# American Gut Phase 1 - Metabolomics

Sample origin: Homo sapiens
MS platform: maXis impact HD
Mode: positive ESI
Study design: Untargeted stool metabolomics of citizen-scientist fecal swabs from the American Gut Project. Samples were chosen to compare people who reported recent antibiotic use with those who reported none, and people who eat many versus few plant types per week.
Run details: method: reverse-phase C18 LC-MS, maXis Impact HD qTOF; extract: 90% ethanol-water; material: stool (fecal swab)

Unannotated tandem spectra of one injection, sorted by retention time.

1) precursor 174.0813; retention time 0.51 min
VERY STRONG (over 50%): m/z 174.0820
MEDIUM (4 to 15%): m/z 104.0659, 121.9414, 125.9454, 128.9454, 131.9742, 133.9453, 149.9400, 151.0367
WEAK (up to 4%): m/z 118.9936, 156.0656

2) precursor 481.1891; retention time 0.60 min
VERY STRONG (over 50%): m/z 481.1886
MEDIUM (4 to 15%): m/z 226.9426
WEAK (up to 4%): m/z 205.0376, 227.0410, 238.8685, 261.1028, 262.0949, 295.0575, 297.9934, 301.1252, 324.9796, 328.8354, 332.9893, 363.1209, 369.1390, 390.4772, 401.3035, 402.9292, 410.9131, 422.9572, 428.9872, 442.1176, 443.0370, 461.1741, 463.1401, 463.1857, 476.7903

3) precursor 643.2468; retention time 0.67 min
VERY STRONG (over 50%): m/z 643.2397
STRONG (15 to 50%): m/z 225.0160, 311.0535, 323.2169, 331.1186, 377.1141, 395.1123, 405.1444, 423.1374, 438.5309, 523.0018, 552.9403, 582.0142, 602.0149, 617.9708, 641.0074
MEDIUM (4 to 15%): m/z 179.0451, 183.0882, 233.0043, 239.0350, 246.0902, 286.9292, 332.1225, 351.0773, 394.0862, 425.1853, 496.1605, 502.8171, 526.0984, 540.9037, 552.0324, 563.0482, 578.2089, 601.1017, 627.4993, 640.9324

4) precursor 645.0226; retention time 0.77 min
VERY STRONG (over 50%): m/z 643.2335
STRONG (15 to 50%): m/z 222.1020, 223.1909, 278.2526, 367.1224, 405.1379, 423.1469, 426.1805, 504.8356, 543.1487, 565.0707, 641.5295
MEDIUM (4 to 15%): m/z 143.0032, 229.9514, 244.9591, 332.1129, 352.8763, 368.0718, 425.1575, 426.1646, 449.0470, 459.9767, 478.6932, 482.8694, 515.1238, 523.1833, 556.0877, 601.0276, 601.7911, 622.0230

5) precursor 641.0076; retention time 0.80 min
VERY STRONG (over 50%): m/z 143.0702, 331.1151, 602.0218
STRONG (15 to 50%): m/z 97.0299, 113.0563, 125.9862, 203.0815, 204.9737, 207.9475, 208.0055, 210.8982, 215.0167, 221.1158, 229.0641, 230.0678, 248.9818, 275.0732, 291.0855, 330.0345, 330.1078, 336.9429, 353.8506, 377.1145, 384.8182, 423.1469, 472.3227, 482.0635, 525.2241, 543.0055, 547.0850, 560.5904, 603.0305, 622.0316

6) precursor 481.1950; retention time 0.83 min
VERY STRONG (over 50%): m/z 481.1893
MEDIUM (4 to 15%): m/z 463.1927, 478.1929
WEAK (up to 4%): m/z 167.0700, 173.0391, 182.8846, 187.0227, 200.0971, 203.0993, 242.0980, 264.0839, 319.1275, 333.0920, 338.8661, 361.0543, 389.0804, 415.3870, 443.8237, 471.1386, 474.5115, 478.6716, 478.7027, 478.9713, 479.1775

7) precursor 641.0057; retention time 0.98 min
VERY STRONG (over 50%): m/z 248.9804, 330.1137, 515.9733, 521.0290, 602.0338, 603.0238
STRONG (15 to 50%): m/z 154.0889, 229.0446, 229.9239, 230.0181, 298.1610, 363.1313, 395.9559, 418.8418, 425.2145, 437.1355, 439.9674, 462.0216, 470.8766, 495.9621, 542.0167, 555.7321, 562.0017, 576.2387, 583.0142, 602.2007, 604.9664, 622.0318, 623.1512, 637.9680

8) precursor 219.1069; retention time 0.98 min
VERY STRONG (over 50%): m/z 90.0546, 217.1056
STRONG (15 to 50%): m/z 159.0090, 160.0953, 184.0955, 190.9545, 194.9382, 202.1076
MEDIUM (4 to 15%): m/z 177.0180, 217.0724

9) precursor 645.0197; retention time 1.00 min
VERY STRONG (over 50%): m/z 254.9251, 333.0712, 337.9533, 389.9912, 411.9171, 426.9895, 478.0024, 481.1867, 530.0613, 543.1125, 543.9312, 545.0883, 553.9139, 602.0330, 642.0320, 643.1524, 643.2370
STRONG (15 to 50%): m/z 158.9925, 215.9195, 245.9362, 411.7813, 526.0858, 603.0362

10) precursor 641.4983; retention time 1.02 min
VERY STRONG (over 50%): m/z 602.0224
STRONG (15 to 50%): m/z 157.0251, 221.0971, 254.9240, 295.0933, 297.9272, 307.9475, 316.9388, 325.9133, 329.9916, 336.6521, 338.9437, 346.0336, 355.2130, 391.0911, 411.0460, 456.9542, 469.1893, 475.0458, 510.4515, 517.9946, 521.9942, 561.7331, 562.0220, 586.8866, 598.9244, 638.0116
MEDIUM (4 to 15%): m/z 164.9765, 331.9510, 335.0556, 374.9517, 455.1080, 463.1934, 578.2798, 601.7765

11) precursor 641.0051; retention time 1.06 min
VERY STRONG (over 50%): m/z 602.0140, 641.0017
STRONG (15 to 50%): m/z 90.9788, 203.9694, 243.9522, 249.0804, 269.9307, 291.9398, 315.8329, 333.0606, 334.8212, 339.0218, 354.9599, 371.9630, 377.1095, 383.0274, 392.9646, 410.8943, 436.9767, 439.1700, 478.1186, 481.9815, 506.8170, 513.9894, 522.0104, 530.7419, 540.0005, 582.0374, 594.4178, 603.0302

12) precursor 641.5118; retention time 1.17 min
VERY STRONG (over 50%): m/z 602.0134, 641.5090
STRONG (15 to 50%): m/z 143.0737, 214.0397, 215.0251, 244.9274, 271.9305, 272.9290, 274.9539, 287.9393, 310.8711, 328.7732, 331.9588, 372.9051, 373.9622, 396.8781, 411.1727, 412.9452, 435.9843, 439.8088, 448.0535, 477.9838, 500.0336, 505.0747, 539.9955, 542.8927, 582.0279, 593.0837, 594.1849, 596.1757, 611.7900, 617.9578, 625.6308, 637.9564
